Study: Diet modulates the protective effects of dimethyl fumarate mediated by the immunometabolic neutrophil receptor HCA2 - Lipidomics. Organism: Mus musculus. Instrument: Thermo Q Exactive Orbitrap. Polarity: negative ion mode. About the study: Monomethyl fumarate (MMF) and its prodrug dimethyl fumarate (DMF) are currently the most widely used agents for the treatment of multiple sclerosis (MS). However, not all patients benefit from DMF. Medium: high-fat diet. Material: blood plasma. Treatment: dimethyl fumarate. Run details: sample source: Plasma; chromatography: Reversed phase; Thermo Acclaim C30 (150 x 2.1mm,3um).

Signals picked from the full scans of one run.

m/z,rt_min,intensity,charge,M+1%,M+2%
1234.5211,16.58,3.8e4,-,-,-
1302.5125,16.58,3.6e4,-,-,-
904.5412,16.58,3.5e4,-,-,-
1008.6662,16.58,3.3e4,-,-,-
676.6277,16.58,3.3e4,-,-,-
726.5633,16.61,1.4e5,1,53,-
729.5471,16.61,8.5e4,1,51,-
792.8639,16.61,8.5e4,-,-,-
738.8913,16.61,6.9e4,-,-,-
928.8395,16.61,4.2e4,-,-,-
896.6775,16.65,6.9e5,1,52,-
688.6027,16.65,2.3e5,-,-,-
715.6226,16.65,1.7e5,-,-,-
964.6646,16.65,1.1e5,1,58,-
1168.6276,16.65,4.4e4,-,-,-
782.6076,16.69,3.3e5,1,52,-
734.5920,16.69,1.9e5,-,-,-
830.5953,16.69,1.6e5,-,-,-
914.6882,16.69,1.2e5,1,75,-
1073.6086,16.74,6.3e5,1,50,17
765.5219,16.74,5.5e5,1,51,-
917.6501,16.74,5.1e5,1,43,36
1141.5974,16.74,4.9e5,1,57,24
914.7817,16.74,4.6e5,1,64,-
859.7787,16.74,4.6e5,1,49,-
1019.6377,16.74,3.4e5,1,55,-
1009.6821,16.74,3.3e5,1,70,20
903.7191,16.74,3.1e5,1,42,-
2694.0210,16.74,2.3e5,-,-,-
711.6338,16.74,2.3e5,-,-,-
876.6117,16.74,2.3e5,1,58,-
2150.2923,16.74,2.2e5,1,112,63
755.4937,16.74,2.1e5,-,-,-
1121.6118,16.74,2.1e5,1,54,50
2762.0054,16.74,2.0e5,-,-,-
1080.6419,16.74,1.7e5,1,75,-
680.6190,16.74,1.6e5,-,-,-
1345.5564,16.74,1.6e5,1,68,-
862.6572,16.74,1.6e5,1,73,-
748.5419,16.74,1.5e5,-,-,-
859.8031,16.74,1.5e5,-,-,-
1216.6167,16.74,1.5e5,1,43,-
784.5009,16.74,1.5e5,-,-,-
2626.0246,16.74,1.5e5,1,126,-
800.6166,16.74,1.4e5,-,-,-
989.6490,16.74,1.3e5,-,-,-
944.5977,16.74,1.1e5,-,-,-
1936.3001,16.74,1.1e5,1,109,81
1223.5968,16.74,1.1e5,-,-,-
1868.3132,16.74,1.1e5,-,-,-
1284.6037,16.74,1.1e5,1,44,-
1961.3401,16.74,1.1e5,-,-,-
714.4565,16.74,1.0e5,-,-,-
1261.5947,16.74,9.9e4,-,-,-
1031.7319,16.74,9.5e4,1,73,-
1892.3507,16.74,8.4e4,1,100,-
1231.5644,16.74,7.8e4,-,-,-
1003.6268,16.74,7.8e4,-,-,-
472.8343,16.74,7.6e4,-,-,-
336.8592,16.74,7.3e4,-,-,-
2098.3074,16.74,7.2e4,1,133,-
1125.6242,16.74,7.0e4,-,-,-
1193.6119,16.74,6.9e4,-,-,-
832.6075,16.74,6.8e4,-,-,-
704.4299,16.74,6.0e4,-,-,-
1033.6547,16.74,5.5e4,-,-,-
495.4792,16.74,5.3e4,-,-,-
1192.6017,16.74,5.3e4,-,-,-
1421.5846,16.74,5.0e4,-,-,-
1267.6149,16.79,7.5e5,1,65,30
873.7096,16.79,7.0e5,1,62,18
849.6637,16.79,5.9e5,1,51,39
941.6965,16.79,5.8e5,1,57,16
1946.3294,16.79,5.6e5,1,110,67
2014.3171,16.79,4.5e5,1,142,73
1209.5839,16.79,3.6e5,1,74,24
1027.6044,16.79,3.0e5,1,64,-
1077.6704,16.79,3.0e5,1,59,-
876.6805,16.79,3.0e5,1,64,-
985.6399,16.79,2.9e5,1,69,56
2082.3029,16.79,2.7e5,1,135,79
1281.6314,16.79,2.2e5,1,72,-
1012.6564,16.79,2.1e5,1,48,-
686.4264,16.79,2.0e5,1,35,-
1277.5704,16.79,2.0e5,1,86,34
959.6150,16.79,2.0e5,1,80,-
1148.6268,16.79,2.0e5,1,48,-
944.6694,16.79,1.9e5,1,60,-
1095.5905,16.79,1.7e5,1,65,-
2558.0438,16.79,1.7e5,-,-,-
1163.5769,16.79,1.6e5,1,55,-
2024.2658,16.79,1.5e5,1,84,81
1004.6198,16.79,1.4e5,-,-,-
2218.2795,16.79,1.3e5,1,119,83
1039.6928,16.79,1.3e5,-,-,-
1888.3011,16.79,1.2e5,1,109,-
971.7059,16.79,1.2e5,-,-,-
658.3944,16.79,1.2e5,1,42,-
2092.2591,16.79,1.2e5,1,116,68
708.6513,16.79,1.1e5,-,-,-
